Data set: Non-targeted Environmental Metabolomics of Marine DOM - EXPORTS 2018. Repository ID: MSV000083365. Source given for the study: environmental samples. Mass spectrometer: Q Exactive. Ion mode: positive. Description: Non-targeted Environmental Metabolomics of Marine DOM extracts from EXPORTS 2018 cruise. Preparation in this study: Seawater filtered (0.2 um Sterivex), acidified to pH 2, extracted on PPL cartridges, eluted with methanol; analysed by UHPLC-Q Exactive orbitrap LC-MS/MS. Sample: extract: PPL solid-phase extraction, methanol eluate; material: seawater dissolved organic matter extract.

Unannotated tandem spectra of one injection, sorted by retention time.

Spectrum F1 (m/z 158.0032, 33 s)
[(78.997, 0.09)  (97.008, 0.41)  (106.992, 0.51)  (125.003, 1.00)  (148.018, 0.02)  (158.003, 0.02)]

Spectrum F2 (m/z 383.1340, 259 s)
[(215.107, 0.54)  (231.102, 0.54)  (259.096, 0.55)  (273.112, 0.66)  (291.123, 0.53)  (301.107, 0.61)  (301.144, 0.54)  (319.118, 0.90)  (337.127, 0.64)  (347.113, 0.71)  (347.150, 0.64)  (365.125, 1.00)  (365.164, 0.51)  (366.161, 0.55)]

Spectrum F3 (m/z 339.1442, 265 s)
[(173.096, 0.50)  (187.112, 0.55)  (215.107, 0.55)  (219.101, 0.39)  (229.122, 0.56)  (233.117, 0.40)  (257.117, 0.52)  (275.128, 0.95)  (293.140, 0.55)  (303.123, 0.65)  (307.128, 0.38)  (321.136, 1.00)  (322.131, 0.38)  (339.148, 0.97)]

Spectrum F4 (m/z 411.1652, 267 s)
[(227.106, 0.54)  (273.113, 0.47)  (287.128, 0.69)  (301.108, 0.61)  (301.144, 0.59)  (311.128, 0.54)  (329.139, 1.00)  (347.111, 0.48)  (347.151, 0.62)  (357.134, 0.61)  (375.146, 0.88)  (393.118, 0.56)  (393.161, 0.82)  (411.171, 0.79)]

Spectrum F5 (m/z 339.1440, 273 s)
[(159.047, 0.51)  (173.096, 0.45)  (187.112, 0.50)  (201.091, 0.45)  (215.107, 0.64)  (229.123, 0.76)  (247.132, 0.47)  (257.118, 0.65)  (261.111, 0.45)  (275.128, 1.00)  (293.140, 0.56)  (303.123, 0.82)  (321.135, 0.99)  (339.147, 0.83)]

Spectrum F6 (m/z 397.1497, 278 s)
[(187.112, 0.44)  (227.107, 0.52)  (229.123, 0.45)  (245.117, 0.50)  (269.117, 0.53)  (273.112, 0.58)  (287.128, 0.66)  (301.108, 0.49)  (315.123, 0.74)  (333.134, 0.98)  (351.145, 0.60)  (361.128, 0.70)  (379.136, 0.89)  (397.147, 1.00)]

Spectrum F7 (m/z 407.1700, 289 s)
[(241.123, 0.42)  (255.138, 0.47)  (269.117, 0.41)  (283.133, 0.45)  (297.149, 0.41)  (325.144, 0.74)  (329.139, 0.42)  (343.118, 0.51)  (343.156, 0.74)  (361.126, 0.55)  (361.166, 0.45)  (371.150, 0.76)  (389.115, 0.57)  (389.165, 1.00)]

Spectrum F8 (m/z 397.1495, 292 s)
[(227.107, 0.37)  (245.117, 0.39)  (269.117, 0.38)  (273.112, 0.45)  (287.128, 0.64)  (301.107, 0.37)  (315.123, 0.60)  (319.118, 0.38)  (333.133, 0.83)  (351.144, 0.51)  (361.128, 0.62)  (361.165, 0.44)  (379.135, 0.88)  (397.146, 1.00)]

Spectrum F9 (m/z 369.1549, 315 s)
[(217.122, 0.49)  (231.102, 0.40)  (245.117, 0.58)  (259.133, 0.66)  (273.112, 0.40)  (277.144, 0.39)  (287.128, 0.74)  (291.123, 0.42)  (305.138, 0.82)  (323.150, 0.50)  (333.134, 0.73)  (351.142, 1.00)  (352.143, 0.45)  (369.151, 0.59)]

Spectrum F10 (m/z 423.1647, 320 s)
[(159.080, 0.13)  (253.122, 0.15)  (299.128, 0.21)  (313.143, 0.16)  (317.138, 0.13)  (327.122, 0.13)  (341.138, 0.21)  (341.175, 0.13)  (345.134, 0.14)  (359.149, 0.27)  (377.159, 0.17)  (387.141, 0.22)  (405.152, 0.33)  (423.168, 1.00)]

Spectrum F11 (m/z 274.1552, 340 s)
[(105.034, 1.00)  (162.091, 0.88)  (190.086, 0.32)]

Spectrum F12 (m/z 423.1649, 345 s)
[(271.133, 0.14)  (299.127, 0.15)  (313.144, 0.17)  (331.154, 0.14)  (341.142, 0.15)  (341.172, 0.15)  (345.134, 0.17)  (359.148, 0.24)  (359.187, 0.14)  (377.158, 0.15)  (387.137, 0.17)  (387.185, 0.16)  (405.150, 0.25)  (423.163, 1.00)]

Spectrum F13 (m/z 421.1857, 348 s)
[(157.102, 0.18)  (283.134, 0.18)  (297.149, 0.24)  (311.165, 0.28)  (329.175, 0.18)  (339.159, 0.26)  (357.133, 0.17)  (357.170, 0.43)  (375.183, 0.21)  (385.166, 0.29)  (389.120, 0.20)  (403.137, 0.26)  (403.181, 0.44)  (421.189, 1.00)]

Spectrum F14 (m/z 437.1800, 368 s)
[(109.065, 0.14)  (199.112, 0.14)  (299.127, 0.16)  (313.144, 0.15)  (327.159, 0.17)  (341.138, 0.14)  (355.154, 0.16)  (359.148, 0.14)  (373.162, 0.22)  (391.175, 0.15)  (401.153, 0.15)  (401.205, 0.14)  (419.167, 0.26)  (437.185, 1.00)]

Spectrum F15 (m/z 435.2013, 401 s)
[(107.086, 0.18)  (109.065, 0.20)  (119.085, 0.18)  (145.101, 0.18)  (297.148, 0.17)  (311.164, 0.20)  (339.159, 0.19)  (353.173, 0.18)  (371.185, 0.30)  (389.201, 0.21)  (399.179, 0.17)  (403.135, 0.18)  (417.195, 0.46)  (435.206, 1.00)]

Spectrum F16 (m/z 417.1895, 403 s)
[(119.086, 0.39)  (267.138, 0.42)  (295.169, 0.39)  (327.159, 0.41)  (341.176, 0.41)  (355.153, 0.55)  (355.191, 0.67)  (359.150, 0.40)  (373.160, 0.47)  (375.179, 0.43)  (383.188, 0.57)  (387.142, 0.52)  (401.151, 1.00)  (401.204, 0.91)]

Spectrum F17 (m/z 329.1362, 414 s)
[(120.089, 0.06)  (123.080, 0.03)  (148.084, 0.03)  (167.102, 0.04)  (195.117, 0.03)  (265.123, 0.03)  (269.117, 0.03)  (283.134, 0.03)  (283.167, 0.04)  (294.142, 0.03)  (301.144, 0.03)  (311.128, 0.06)  (311.165, 0.05)  (329.137, 1.00)]

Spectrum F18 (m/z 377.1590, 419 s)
[(155.070, 0.09)  (187.096, 0.10)  (267.138, 0.08)  (285.149, 0.09)  (313.143, 0.16)  (313.180, 0.14)  (317.138, 0.09)  (331.154, 0.15)  (331.191, 0.10)  (341.175, 0.12)  (345.131, 0.08)  (359.148, 0.17)  (359.186, 0.21)  (377.157, 1.00)]

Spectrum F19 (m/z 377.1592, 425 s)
[(211.112, 0.09)  (271.170, 0.09)  (285.148, 0.10)  (299.164, 0.10)  (313.143, 0.11)  (313.180, 0.12)  (331.159, 0.10)  (331.186, 0.10)  (341.137, 0.08)  (341.175, 0.12)  (345.133, 0.09)  (359.148, 0.19)  (359.186, 0.19)  (377.157, 1.00)]

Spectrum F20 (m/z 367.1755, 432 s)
[(123.042, 0.42)  (137.058, 0.55)  (237.110, 0.57)  (243.139, 0.51)  (271.133, 0.45)  (285.148, 0.45)  (289.143, 0.53)  (303.159, 0.70)  (321.170, 0.39)  (331.154, 0.48)  (332.157, 0.63)  (349.165, 0.72)  (350.167, 0.55)  (367.180, 1.00)]

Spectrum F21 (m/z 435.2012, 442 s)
[(95.086, 0.47)  (109.065, 0.42)  (109.101, 0.42)  (123.081, 0.45)  (145.101, 0.36)  (297.148, 0.44)  (311.164, 0.37)  (339.159, 0.40)  (353.174, 0.51)  (357.170, 0.42)  (371.186, 0.48)  (399.180, 0.41)  (403.176, 0.44)  (417.193, 1.00)]

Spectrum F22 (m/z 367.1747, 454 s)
[(121.101, 0.18)  (123.041, 0.26)  (229.123, 0.18)  (237.110, 0.26)  (238.086, 0.17)  (243.138, 0.23)  (256.096, 0.22)  (285.184, 0.17)  (289.144, 0.25)  (303.159, 0.19)  (340.171, 0.25)  (349.164, 0.24)  (350.167, 0.23)  (367.179, 1.00)]

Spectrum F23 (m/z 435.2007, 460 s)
[(97.065, 0.62)  (107.086, 0.52)  (121.101, 0.61)  (123.080, 0.52)  (161.097, 0.55)  (283.169, 0.51)  (297.148, 0.58)  (311.164, 0.56)  (353.174, 0.55)  (357.170, 0.50)  (371.186, 1.00)  (399.174, 0.73)  (403.136, 0.49)  (417.191, 0.97)]

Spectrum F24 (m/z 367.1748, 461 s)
[(123.042, 1.00)  (229.122, 0.69)  (237.110, 0.94)  (243.138, 0.77)  (289.143, 0.66)  (303.159, 0.59)  (303.195, 0.58)  (317.136, 0.59)  (321.170, 0.68)  (331.190, 0.64)  (335.148, 0.80)  (349.168, 0.71)  (349.201, 0.59)  (350.167, 0.65)]

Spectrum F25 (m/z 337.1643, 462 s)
[(145.101, 0.27)  (159.117, 0.29)  (171.117, 0.32)  (185.133, 0.29)  (203.107, 0.25)  (231.137, 0.35)  (259.133, 0.32)  (273.148, 0.40)  (273.181, 0.33)  (291.159, 0.42)  (301.180, 0.36)  (319.153, 0.57)  (319.190, 0.46)  (337.163, 1.00)]

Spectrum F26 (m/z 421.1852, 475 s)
[(97.065, 0.09)  (109.065, 0.10)  (119.086, 0.10)  (121.101, 0.09)  (123.081, 0.09)  (157.101, 0.09)  (325.179, 0.09)  (375.180, 0.09)  (385.163, 0.12)  (385.201, 0.10)  (389.159, 0.13)  (403.167, 0.13)  (403.220, 0.13)  (421.182, 1.00)]

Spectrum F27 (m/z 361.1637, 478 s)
[(133.101, 0.07)  (187.111, 0.07)  (241.122, 0.08)  (255.139, 0.08)  (269.153, 0.09)  (283.133, 0.08)  (297.148, 0.08)  (297.186, 0.09)  (301.143, 0.08)  (315.159, 0.10)  (329.137, 0.09)  (343.153, 0.14)  (343.191, 0.14)  (361.162, 1.00)]

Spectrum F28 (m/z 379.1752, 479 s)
[(121.102, 0.18)  (175.086, 0.24)  (287.164, 0.18)  (291.122, 0.23)  (301.143, 0.29)  (315.159, 0.23)  (315.196, 0.18)  (333.169, 0.24)  (343.191, 0.19)  (347.150, 0.19)  (361.163, 0.35)  (361.204, 0.21)  (362.165, 0.18)  (379.172, 1.00)]

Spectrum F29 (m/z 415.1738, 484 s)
[(95.049, 0.41)  (97.065, 0.45)  (107.086, 0.41)  (119.085, 0.37)  (123.042, 0.46)  (123.080, 0.43)  (171.117, 0.43)  (285.149, 0.50)  (311.164, 0.38)  (371.186, 0.38)  (381.209, 0.50)  (385.165, 0.43)  (399.176, 1.00)  (399.219, 0.54)]

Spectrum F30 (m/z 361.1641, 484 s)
[(157.101, 0.07)  (209.133, 0.07)  (241.123, 0.07)  (255.139, 0.07)  (269.154, 0.08)  (283.133, 0.08)  (297.149, 0.08)  (297.185, 0.08)  (301.143, 0.08)  (315.159, 0.11)  (315.196, 0.07)  (343.153, 0.15)  (343.191, 0.14)  (361.163, 1.00)]

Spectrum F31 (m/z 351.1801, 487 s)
[(107.085, 0.14)  (123.081, 0.14)  (159.117, 0.14)  (231.138, 0.13)  (245.154, 0.17)  (273.149, 0.16)  (277.160, 0.22)  (287.164, 0.21)  (293.136, 0.21)  (305.178, 0.17)  (315.159, 0.14)  (319.154, 0.17)  (333.169, 0.31)  (351.183, 1.00)]

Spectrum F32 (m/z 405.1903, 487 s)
[(109.065, 0.07)  (119.086, 0.09)  (123.080, 0.08)  (133.101, 0.08)  (159.117, 0.08)  (171.117, 0.07)  (327.159, 0.07)  (341.174, 0.07)  (341.211, 0.09)  (359.185, 0.12)  (369.207, 0.07)  (373.165, 0.12)  (387.178, 0.18)  (405.189, 1.00)]

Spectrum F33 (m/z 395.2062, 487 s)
[(121.101, 0.17)  (147.117, 0.14)  (165.091, 0.15)  (171.117, 0.22)  (229.123, 0.14)  (271.170, 0.16)  (285.148, 0.18)  (303.159, 0.22)  (317.174, 0.19)  (331.191, 0.19)  (349.202, 0.16)  (360.188, 0.15)  (377.199, 0.23)  (395.211, 1.00)]

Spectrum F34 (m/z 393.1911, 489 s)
[(97.065, 0.23)  (107.086, 0.22)  (173.096, 0.22)  (213.128, 0.27)  (269.154, 0.24)  (315.159, 0.30)  (329.175, 0.27)  (333.171, 0.28)  (347.185, 0.37)  (361.163, 0.30)  (375.178, 0.45)  (375.224, 0.25)  (376.181, 0.26)  (393.194, 1.00)]

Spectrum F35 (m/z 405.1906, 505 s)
[(107.086, 0.08)  (119.086, 0.08)  (121.101, 0.09)  (123.080, 0.10)  (159.117, 0.07)  (183.117, 0.08)  (327.159, 0.10)  (341.212, 0.10)  (345.168, 0.07)  (369.169, 0.08)  (373.162, 0.08)  (387.173, 0.16)  (387.226, 0.12)  (405.189, 1.00)]

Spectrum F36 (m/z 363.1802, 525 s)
[(83.049, 0.21)  (90.977, 0.22)  (95.085, 0.16)  (243.139, 0.18)  (257.155, 0.16)  (285.149, 0.22)  (299.164, 0.16)  (303.159, 0.21)  (317.175, 0.19)  (327.158, 0.15)  (331.153, 0.17)  (345.169, 0.28)  (345.207, 0.15)  (363.178, 1.00)]

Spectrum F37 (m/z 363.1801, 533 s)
[(90.977, 0.25)  (95.086, 0.13)  (107.085, 0.15)  (109.065, 0.15)  (173.096, 0.12)  (243.138, 0.14)  (267.138, 0.14)  (285.148, 0.14)  (303.158, 0.13)  (317.175, 0.16)  (331.154, 0.17)  (345.173, 0.24)  (345.203, 0.24)  (363.178, 1.00)]

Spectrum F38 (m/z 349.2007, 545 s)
[(109.065, 0.17)  (121.101, 0.16)  (123.080, 0.16)  (145.101, 0.17)  (171.116, 0.21)  (215.107, 0.15)  (229.122, 0.25)  (271.169, 0.20)  (285.184, 0.21)  (313.177, 0.23)  (317.138, 0.21)  (331.191, 0.38)  (332.193, 0.23)  (349.197, 1.00)]

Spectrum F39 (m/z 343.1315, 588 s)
[(95.016, 0.09)  (95.086, 0.14)  (97.065, 0.13)  (99.044, 0.09)  (107.085, 0.11)  (109.101, 0.11)  (121.101, 0.10)  (123.042, 0.18)  (123.081, 0.14)  (137.096, 0.08)  (297.185, 0.08)  (311.164, 0.09)  (325.180, 0.12)  (343.133, 1.00)]

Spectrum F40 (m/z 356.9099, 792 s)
[(80.948, 0.03)  (90.977, 1.00)  (123.042, 0.03)  (209.078, 0.03)  (220.935, 0.70)  (288.923, 0.28)]

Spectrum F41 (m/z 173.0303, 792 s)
[(90.903, 0.04)  (97.008, 0.02)  (99.003, 0.11)  (122.019, 0.61)  (131.930, 0.03)  (132.004, 0.19)  (149.941, 0.10)  (150.014, 1.00)  (173.030, 0.04)]

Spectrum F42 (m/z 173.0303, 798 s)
[(90.903, 0.06)  (97.008, 0.02)  (99.003, 0.11)  (122.019, 0.62)  (131.930, 0.05)  (132.004, 0.19)  (149.940, 0.14)  (150.014, 1.00)  (173.030, 0.04)]

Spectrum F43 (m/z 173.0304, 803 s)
[(90.903, 0.07)  (97.008, 0.02)  (99.003, 0.10)  (122.019, 0.60)  (131.930, 0.06)  (132.004, 0.18)  (149.941, 0.20)  (150.014, 1.00)  (173.030, 0.03)]

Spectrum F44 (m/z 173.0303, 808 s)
[(90.903, 0.10)  (99.003, 0.10)  (122.019, 0.61)  (131.930, 0.09)  (132.004, 0.18)  (148.977, 0.02)  (149.941, 0.32)  (149.981, 0.03)  (150.014, 1.00)  (167.951, 0.03)  (173.030, 0.03)]
